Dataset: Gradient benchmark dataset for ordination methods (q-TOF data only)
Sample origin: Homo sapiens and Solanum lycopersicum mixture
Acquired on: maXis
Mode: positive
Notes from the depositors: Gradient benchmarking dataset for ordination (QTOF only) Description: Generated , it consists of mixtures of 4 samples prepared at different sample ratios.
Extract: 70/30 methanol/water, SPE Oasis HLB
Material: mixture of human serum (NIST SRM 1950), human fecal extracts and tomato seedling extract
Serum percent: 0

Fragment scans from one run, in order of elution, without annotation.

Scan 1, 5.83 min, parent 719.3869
719.3967 100
491.2590 23
469.2023 11
492.2595 6
343.2279 5
335.1916 3
251.1214 2
221.1545 2
470.2116 2
557.3518 2
127.0364 2
493.2592 2
307.2123 2
163.1463 2

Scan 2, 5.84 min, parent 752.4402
308.0916 100
179.0471 54
165.0898 40
233.0578 23
162.0209 16
309.0919 15
310.0883 7
427.3602 6
290.0771 3

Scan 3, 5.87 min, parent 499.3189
184.0720 100
337.2715 36
104.1021 14
459.2448 13
161.1304 11
124.9974 11
497.3269 11
263.2346 11
105.0669 10
415.3098 9
97.0264 9
189.1637 9
475.2161 9
469.3608 8

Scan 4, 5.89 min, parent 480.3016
339.2887 100
165.0899 43
340.2924 20
308.2964 17
309.2965 5
205.1200 5
166.0945 4
265.2523 4
247.2376 4
155.0091 3
109.0986 3
173.0201 3

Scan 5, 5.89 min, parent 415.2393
313.2131 100
121.1019 18
313.1806 17
337.2104 17
314.2130 14
95.0847 12
123.1181 11
135.1173 10
336.1929 10
413.3187 10
123.0819 9
161.0885 9
199.1533 8
201.1715 8

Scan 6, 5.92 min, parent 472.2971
196.0601 100
178.0499 54
160.0387 15
155.0095 14
197.0626 8
134.0584 8
98.9820 6
454.3001 6
165.0896 6
179.0522 5
354.2429 4
153.0406 4
372.2494 3
337.2742 3

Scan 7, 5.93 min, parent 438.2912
266.2834 100
284.2939 23
267.2880 19
285.3004 6
364.2583 6
155.0109 5
438.2957 4
420.2832 3
95.0864 3
84.0792 3
158.0925 3

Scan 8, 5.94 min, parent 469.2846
155.0100 100
196.0596 39
98.9836 31
178.0505 14
337.2758 10
229.0435 5
134.9789 4
173.0203 4
454.2940 4
85.0258 3
109.0989 3
156.0159 3

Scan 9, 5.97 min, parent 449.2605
337.2747 100
112.9991 41
149.0951 34
338.2761 31
189.1281 29
150.0969 18
121.1012 18
95.0849 17
169.0262 17
196.0599 16
178.0503 13
123.1170 13
151.1479 9
148.1246 8

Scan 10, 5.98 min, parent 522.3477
184.0726 100
104.1056 14
522.3551 11
185.0757 5
124.9988 5
504.3438 4
339.2891 3

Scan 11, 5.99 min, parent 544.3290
485.2633 100
104.1058 27
486.2678 26
146.9815 20
339.2889 17
544.3361 10
340.2910 4
487.2705 4

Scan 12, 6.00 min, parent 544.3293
485.2633 100
104.1054 29
486.2678 26
146.9812 23
339.2889 19
544.3364 10
340.2911 6
487.2684 5
184.0723 3
504.3409 3

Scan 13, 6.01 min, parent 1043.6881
522.3547 100
523.3582 26
184.0725 22
1043.7023 10
104.1057 10
504.3450 5
524.3602 4

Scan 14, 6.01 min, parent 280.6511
184.0729 100
104.1065 54
216.9782 41
198.9674 34
112.9897 30
172.9525 28
180.9556 24
190.9623 23
162.9440 22
210.9657 18
136.9292 18
131.0005 18
228.9771 17
154.9399 17

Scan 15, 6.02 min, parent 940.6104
544.3366 100
485.2634 54
545.3392 30
104.1055 22
486.2661 12
522.3536 5
546.3431 4

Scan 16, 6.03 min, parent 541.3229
485.2634 100
104.1054 52
144.0796 30
339.2882 27
146.9807 26
504.3464 10
184.0723 8
475.2151 8
339.2198 7
379.3095 7
486.2649 6
216.9795 6
240.0968 5
86.0950 4

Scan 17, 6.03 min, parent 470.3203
85.0270 100
470.3258 66
98.9824 62
131.0849 41
155.0103 40
183.0653 37
145.1006 34
105.0688 32
133.0997 30
159.1158 28
144.1003 27
235.1698 24
147.1140 24
91.0523 22

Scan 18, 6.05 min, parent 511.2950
339.2889 100
340.2925 22
155.0087 14
98.9824 9
173.0184 8
184.0739 5
121.0987 5
265.2524 4
135.1171 4

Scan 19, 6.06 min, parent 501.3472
501.3534 100
499.3754 24
499.3267 8
340.3013 8
184.0704 6
180.0674 6
147.0909 5
233.1152 5
123.1163 4
341.2995 4
469.3684 4
184.1162 3
145.1004 3
224.9812 3

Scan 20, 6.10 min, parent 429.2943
411.2896 100
267.1738 50
393.2800 40
149.0955 29
229.1590 28
285.1844 27
181.1210 26
315.2312 25
173.0956 24
412.2881 23
185.1323 23
165.1261 21
107.0835 20
297.2187 18

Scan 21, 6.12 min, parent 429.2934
411.2891 100
267.1735 45
393.2782 44
229.1587 38
285.1841 30
412.2926 27
315.2326 26
297.2193 26
185.1316 24
173.0958 21
165.1264 21
181.1224 20
145.0995 19
429.2999 18

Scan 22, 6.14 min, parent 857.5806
429.2983 100
315.2316 30
411.2878 24
430.3029 22
316.2381 12
297.2205 9
229.1586 8
412.2906 6
431.3025 4
393.2730 4

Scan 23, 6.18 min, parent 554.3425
151.0754 100
191.1068 32
205.1206 23
126.0192 14
175.1078 12
189.1273 12
177.0913 8
152.0805 7
192.1063 6
404.2834 6
144.0634 5
206.1232 5
517.3196 5
554.3353 4

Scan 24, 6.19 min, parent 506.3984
506.4044 100
104.1055 91
132.1009 25
355.2096 3
503.3685 3

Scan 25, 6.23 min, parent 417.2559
137.0578 100
415.2447 99
191.1055 79
315.2262 60
177.0932 60
357.2358 56
337.2048 44
107.0815 36
138.0625 34
355.2058 33
317.2448 31
205.1182 23
339.2280 22
228.9788 21

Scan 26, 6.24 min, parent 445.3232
151.0750 100
191.1083 41
429.3812 15
123.0796 13
196.0602 9
205.1237 9
178.0453 7
152.0815 6
165.0919 6
203.1046 5
159.1180 5
149.0920 5
176.0841 5
160.0352 4

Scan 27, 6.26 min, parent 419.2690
417.2635 100
359.2551 29
357.2369 27
317.2421 17
358.2525 17
146.9827 14
161.1270 12
163.0767 11
177.0923 10
137.0560 10
136.0383 8
321.1401 8
349.1671 8
401.2648 8

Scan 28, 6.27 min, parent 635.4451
355.2162 100
337.2030 96
317.2030 28
339.1920 25
356.2180 22
338.2052 18
243.0856 11
261.1029 9
321.2419 9
335.1672 8
319.1957 8
343.1786 6
352.1910 6
344.2520 5

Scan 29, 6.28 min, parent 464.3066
292.2989 100
293.2999 30
310.3110 23
464.3058 8
149.0954 7
93.0671 5
98.9839 5
155.0125 5
446.3069 5
447.2978 5
151.0754 5
156.0115 5
95.0874 5
196.0656 4

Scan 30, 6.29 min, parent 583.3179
155.0104 100
341.3040 27
558.0129 10
98.9818 9
267.2651 7
121.1015 7
566.3337 5
165.0924 5
565.3425 5
351.1909 5
268.2756 4
291.2026 4
288.1897 4
111.1145 4

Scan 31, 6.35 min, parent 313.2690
95.0836 100
105.0686 86
107.0851 69
121.0998 68
93.0682 61
133.1014 55
119.0844 54
91.0507 51
135.1143 46
109.1009 39
113.0600 37
147.1179 31
123.1173 28
81.0721 24

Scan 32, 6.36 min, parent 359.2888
135.1164 100
149.1324 80
107.0840 76
121.0997 73
95.0842 66
109.0990 62
163.1456 47
133.1003 43
161.1305 43
195.1400 36
147.1147 33
159.1136 33
93.0684 26
189.1653 26

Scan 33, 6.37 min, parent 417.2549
315.2294 100
357.2412 43
339.2306 40
137.0579 28
370.3103 25
177.0906 25
316.2344 18
340.2322 11
191.1052 9
121.1002 9
358.2430 8
387.3371 8
161.1284 7
215.1781 7

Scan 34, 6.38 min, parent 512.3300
236.0922 100
135.1157 69
494.3249 69
341.2821 62
177.1273 60
136.0380 59
184.0733 48
323.2735 44
218.0814 43
149.1313 38
250.1072 36
154.0493 34
161.1326 31
109.0990 31

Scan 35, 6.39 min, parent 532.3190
372.2523 100
354.2420 37
373.2566 26
242.1186 17
355.2465 8
166.0505 6
216.1373 5
326.2474 5
135.1148 4
260.1265 4
154.0487 3
121.1001 3

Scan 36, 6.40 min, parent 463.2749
337.2741 100
338.2771 18
155.0114 17
183.0424 16
98.9823 13
95.0834 13
127.0148 11
121.0988 10
151.0772 9
147.1167 8
109.1003 7
137.1293 7
263.2366 6
163.1495 5

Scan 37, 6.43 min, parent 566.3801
165.0905 100
166.0927 13
427.3570 12
205.1221 5
191.1055 4
428.3611 4

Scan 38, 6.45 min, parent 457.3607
165.0898 100
189.1619 72
149.0935 71
439.3544 68
147.1185 65
175.1118 51
109.1018 50
187.1518 49
133.1018 48
175.1447 47
231.1777 46
135.1167 44
161.1317 44
191.1758 44

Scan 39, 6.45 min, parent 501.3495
501.3561 100
499.3460 19
337.2691 8
337.2033 8
433.1909 6
454.3813 6
498.3355 5
182.9726 5
155.0092 5
219.0044 4
238.9969 4
455.3843 4
153.0946 4
338.2745 3

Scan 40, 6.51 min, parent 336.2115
136.0377 100
108.0441 31
110.0586 20
119.0845 20
336.2107 18
318.2045 18
183.1730 15
109.0999 15
137.0413 11
169.0147 8
319.2058 8
155.0744 7
181.0849 7
91.0520 7

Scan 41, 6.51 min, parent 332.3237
119.0831 100
212.2383 29
91.0524 25
120.0896 18
117.0696 17
93.0692 8
104.1066 6
136.0378 6
171.0900 6

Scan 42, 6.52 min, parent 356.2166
135.0422 100
131.0476 24
136.0416 11
185.0620 10
255.1347 9
103.0540 8
187.0758 8
157.0650 5
131.0837 5
145.1008 5
145.0680 5
133.0625 4
175.0643 4
161.0448 4

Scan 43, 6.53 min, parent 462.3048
198.1275 100
338.1877 100
270.1232 70
211.1342 62
266.1909 58
406.2486 44
337.2726 40
210.1268 40
165.0904 37
334.2534 36
183.0435 27
279.1975 26
282.1215 25
278.1924 23

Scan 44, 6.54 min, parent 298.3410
298.3452 100
186.2213 26
158.1896 17
187.2246 6
159.1939 5
156.1751 4
93.0701 4
119.0888 3
184.2047 3
133.1015 2
121.1014 2
191.0619 2
241.0004 2
280.1682 2

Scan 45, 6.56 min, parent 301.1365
299.3498 100
298.3454 26
186.2257 17
187.2247 16
158.1907 12
159.1972 8
210.9698 7
91.0530 7
301.1367 6
225.1348 6
133.1049 6

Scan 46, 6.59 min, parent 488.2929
352.2275 100
388.2472 97
370.2365 79
166.0496 78
353.2285 28
389.2535 28
153.0448 28
371.2460 24
148.0380 21
217.1959 18
192.0630 18
180.0641 17
147.1172 15
162.0555 15

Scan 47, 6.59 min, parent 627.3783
301.1386 100
624.0378 91
625.0355 33
349.2329 30
302.1416 19
347.2580 18
350.2361 15
506.3315 13
542.0057 12
245.0825 10
256.9403 10
458.0003 9
543.0146 8
479.9961 8

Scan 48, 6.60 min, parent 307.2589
149.0955 100
150.1000 21
95.0857 13
121.1000 13
109.0990 12
123.1168 10
93.0680 7
159.1175 5
151.1457 4
79.0532 4
149.1328 4
91.0516 4
105.0671 4
119.0848 3

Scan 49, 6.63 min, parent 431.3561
273.2202 100
370.3466 96
414.3380 72
161.1328 41
255.2124 36
148.1117 28
192.1013 27
371.3477 26
368.3293 24
136.1105 23
387.3732 20
304.3007 19
134.0957 18
302.2819 18

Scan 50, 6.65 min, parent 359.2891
135.1154 100
149.1317 69
121.0999 62
107.0839 59
109.0996 55
95.0836 40
163.1471 34
133.1003 31
147.1158 27
93.0687 24
161.1309 23
175.1474 20
189.1643 20
195.1372 19

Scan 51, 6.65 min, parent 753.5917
359.2939 100
360.2975 26
341.2838 17
323.2730 13
195.1373 12
149.1315 10
249.1846 10
163.1474 9
263.2002 8
209.1533 8
135.1157 8
177.1635 8
245.2264 5
223.1689 5

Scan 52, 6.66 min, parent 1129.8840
359.2939 100
360.2973 24
341.2833 14
323.2731 5
342.2869 3
195.1372 3
249.1847 3
209.1532 3

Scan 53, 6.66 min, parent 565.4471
359.2942 100
149.1308 34
360.2975 29
195.1377 24
323.2725 22
163.1470 21
135.1150 21
177.1633 19
249.1853 18
341.2857 17
263.2014 16
109.0991 13
209.1505 13
165.0907 12

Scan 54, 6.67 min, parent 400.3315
135.1152 100
149.1317 82
323.2741 55
121.0991 53
107.0840 52
163.1473 49
359.2938 41
109.1001 40
95.0836 40
161.1332 32
195.1384 31
147.1160 30
133.0992 28
175.1478 26

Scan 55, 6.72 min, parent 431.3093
299.2358 100
413.3046 68
187.1478 63
395.2940 61
173.1318 61
281.2249 56
401.3523 52
429.3162 50
159.1158 41
147.1148 37
384.3273 37
133.1010 34
185.1319 32
161.1311 31

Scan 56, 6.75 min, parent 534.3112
534.3176 100
184.0724 19
516.3043 7
104.1040 6
506.2973 3
133.0948 3
193.1185 3
500.4154 3
181.0290 2
236.0910 2
532.2824 2
323.2740 2
147.1161 2
171.1222 2

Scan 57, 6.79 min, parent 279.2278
95.0839 100
147.1154 76
105.0677 60
119.0851 57
91.0529 42
93.0682 39
109.1000 39
107.0857 38
145.1002 37
131.0829 35
81.0693 31
173.1305 29
117.0662 27
135.1155 27

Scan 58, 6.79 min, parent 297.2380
147.1153 100
105.0686 52
95.0835 32
145.0994 31
119.0834 29
91.0529 23
163.1101 22
107.0832 21
181.1562 20
121.0989 19
93.0673 17
165.1248 16
131.0849 15
109.0987 15

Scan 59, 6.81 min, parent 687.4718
391.2451 100
319.2238 43
392.2487 21
320.2282 7
331.2253 5
353.1638 4

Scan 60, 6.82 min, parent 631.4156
353.2000 100
335.1894 29
354.1998 22
319.2251 15
371.2100 13
253.1100 11
271.1191 8
269.1049 6
287.1135 5
631.4244 3
336.1906 3
372.2158 3
333.2472 3

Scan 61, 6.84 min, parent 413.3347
151.0753 100
191.1070 54
205.1211 20
177.0928 17
152.0769 15
165.0892 9
176.0862 8
123.0773 8
123.1143 7
219.1350 7
271.2002 7
95.0797 6
121.1028 5
353.2084 5

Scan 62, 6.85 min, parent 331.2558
119.0843 100
212.2355 21
91.0531 15
117.0685 11
120.0884 8
214.2519 7
115.0513 6
191.1074 3
157.0648 3
121.0983 3
149.1306 3

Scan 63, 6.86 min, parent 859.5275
859.5382 100
489.2300 2
248.2071 2
551.2618 1
419.2812 1
357.2350 1
433.1738 1
351.1793 1
368.2086 1
493.3197 1
455.2379 1
155.9666 1
551.2225 1
99.0445 1

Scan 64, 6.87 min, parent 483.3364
341.3041 100
187.1478 40
310.3076 28
342.3090 28
173.1324 22
191.1792 16
250.0691 12
155.0107 12
233.1518 11
247.1672 9
203.1796 8
163.1460 8
144.0813 7
343.3111 7

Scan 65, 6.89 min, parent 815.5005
815.5118 100
391.2440 2
447.2479 2
219.0164 2
184.0718 1
407.2101 1
348.1796 1
291.2321 1
319.2228 1
408.2281 1
335.2031 1
519.3237 1
552.5322 1
292.2352 1

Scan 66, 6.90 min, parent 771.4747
401.2329 100
397.2737 72
608.4246 69
391.2481 59
123.0388 48
769.4872 46
471.3429 43
175.1450 39
685.3853 38
405.2014 37
336.1966 36
769.5480 34
189.1643 33
437.1972 33

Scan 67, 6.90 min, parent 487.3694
250.0706 100
487.3749 53
232.0614 35
251.0737 19
164.0336 9
146.0228 9
162.0892 7
388.2459 7
166.0480 6
352.2359 5
208.0975 4
136.0362 4
370.2421 3

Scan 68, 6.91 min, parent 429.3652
149.0954 100
151.0740 17
150.0989 15
177.0925 6
191.1026 6
273.2189 5
121.0993 5
152.0760 5
255.2106 4
122.1034 4
137.1293 4
255.1950 4
163.1087 3
117.0663 3

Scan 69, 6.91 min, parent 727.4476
391.2453 100
335.2559 29
393.2597 23
133.0998 18
392.2526 17
359.2445 17
336.2599 17
285.1650 15
467.3685 13
193.1227 13
725.4120 11
295.1204 11
429.3154 10
339.1781 10

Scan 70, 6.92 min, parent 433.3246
255.2099 100
273.2208 69
256.2147 19
161.1306 19
147.1156 14
274.2217 14
415.3210 11
159.1159 9
173.1325 8
145.0998 5
357.2784 4
121.1000 4
215.1792 3

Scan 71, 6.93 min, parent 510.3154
492.3069 100
161.1341 70
177.1280 62
236.0919 50
339.2677 49
175.1451 48
135.1149 45
133.1002 39
147.1169 37
213.1653 37
493.3137 35
119.0865 32
201.1621 30
494.3219 29

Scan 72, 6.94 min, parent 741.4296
741.4388 100
683.4392 2
684.4340 1
135.1148 1
367.1943 1
247.2071 1
371.2108 1
109.1003 1
285.1644 1
369.1663 1
455.3082 1
193.1225 1
133.1036 1
655.3090 1

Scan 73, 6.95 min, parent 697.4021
361.2716 100
362.2756 15
639.4070 10
357.2441 7
359.2534 6
640.4129 5
135.1155 4
145.0991 3
217.1959 3

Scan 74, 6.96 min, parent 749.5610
357.2784 100
358.2805 52
339.2690 46
747.4237 39
411.2484 29
375.2897 17
175.1480 15
449.2617 14
431.2487 14
319.2173 13
519.2939 13
283.0194 12
413.2044 10
161.1340 10

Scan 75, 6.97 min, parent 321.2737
121.0996 100
107.0855 73
135.1166 71
119.0836 67
105.0691 64
145.1006 61
131.0851 47
133.1001 46
147.1158 46
187.1488 45
91.0536 43
93.0679 43
95.0848 40
159.1163 38

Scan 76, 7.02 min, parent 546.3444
487.2799 100
146.9802 28
488.2822 20
341.3060 19
104.1051 18
546.3515 13
184.0741 6
247.2041 6
488.2352 5
176.9912 5
232.0600 4
250.0693 4
198.9746 4
216.9741 4

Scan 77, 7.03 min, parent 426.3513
426.3565 100
324.3257 69
85.0267 50
144.1015 27
149.0970 21
109.0996 15
325.3254 14
265.2529 10
357.2309 9
112.9983 9
283.1909 9
367.2787 9
317.1747 8
125.0932 8

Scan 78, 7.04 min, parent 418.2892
136.0390 100
152.0331 27
154.0487 17
418.2937 15
108.0439 14
218.0809 14
232.0990 13
180.0294 13
400.2837 13
204.0652 12
121.1018 12
236.0952 11
246.1124 10
359.2570 10

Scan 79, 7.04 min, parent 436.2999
136.0382 100
418.2949 94
152.0334 38
154.0490 34
400.2850 26
419.2965 23
218.0799 19
180.0278 17
250.1076 16
278.1397 14
264.1235 14
236.0924 13
232.0975 13
204.0639 13

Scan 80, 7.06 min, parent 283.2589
107.0839 100
121.0998 86
95.0832 71
135.1157 63
149.1320 62
93.0683 59
109.0999 50
97.1004 36
97.0632 35
111.0789 25
163.1458 22
91.0523 22
81.0680 19
125.0955 18

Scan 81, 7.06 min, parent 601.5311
265.2522 100
247.2417 76
283.2626 68
266.2559 21
149.1316 21
153.1264 17
163.1473 16
135.1156 15
248.2453 15
177.1631 15
195.1736 15
181.1579 15
139.1107 14
284.2663 14

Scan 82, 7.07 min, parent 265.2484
95.0839 100
107.0842 91
135.1156 80
93.0692 54
121.0997 54
109.1005 40
163.1481 34
81.0675 33
149.1319 33
97.0625 31
247.2404 23
91.0508 23
191.1799 22
111.0779 19

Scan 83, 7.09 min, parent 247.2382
107.0840 100
93.0684 50
121.0996 44
135.1152 42
149.1305 30
91.0513 26
95.0846 25
105.0684 22
163.1483 18
109.1016 18
177.1645 13
191.1790 13
136.1214 10
108.0861 8

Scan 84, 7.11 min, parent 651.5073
351.2500 100
352.2537 21
323.2556 11

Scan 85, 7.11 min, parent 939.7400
639.4858 100
357.2309 46
640.4898 35
339.2208 19
375.2413 9
358.2336 9
641.4920 7
340.2238 3

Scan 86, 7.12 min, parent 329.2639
95.0841 100
109.0994 61
121.1000 28
107.0835 27
93.0689 20
135.1150 19
81.0680 19
240.2678 10
91.0532 9
96.0874 7
123.1164 7
79.0525 6
251.2371 6
110.1031 5

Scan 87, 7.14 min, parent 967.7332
667.4814 100
357.2301 47
668.4860 40
639.4863 31
339.2203 16
640.4896 12
375.2416 10
669.4887 9
358.2340 8

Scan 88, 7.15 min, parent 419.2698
137.0576 100
317.2447 53
165.0892 43
339.2201 38
183.0609 30
318.2459 28
341.2414 28
359.2582 23
108.0436 22
295.1534 22
136.0392 22
360.2563 21
375.2336 19
400.2848 17

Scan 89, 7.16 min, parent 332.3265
240.2671 100
332.3314 62
91.0533 58
241.2703 27
95.0859 7
119.0844 6
109.1003 5
98.9752 4
92.0412 3

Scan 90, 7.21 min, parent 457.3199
165.0894 100
321.2790 61
455.3431 50
149.0990 25
137.0935 24
149.1250 23
271.2036 20
253.1953 20
137.0566 19
439.2800 17
159.1161 16
93.0677 16
201.1598 14
163.1474 14

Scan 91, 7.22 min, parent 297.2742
121.0989 100
95.0831 78
135.1154 72
107.0846 67
93.0676 65
109.1000 47
91.0542 33
149.1301 27
81.0695 26
123.1159 22
97.0650 18
79.0524 13
110.1035 12
261.2578 11
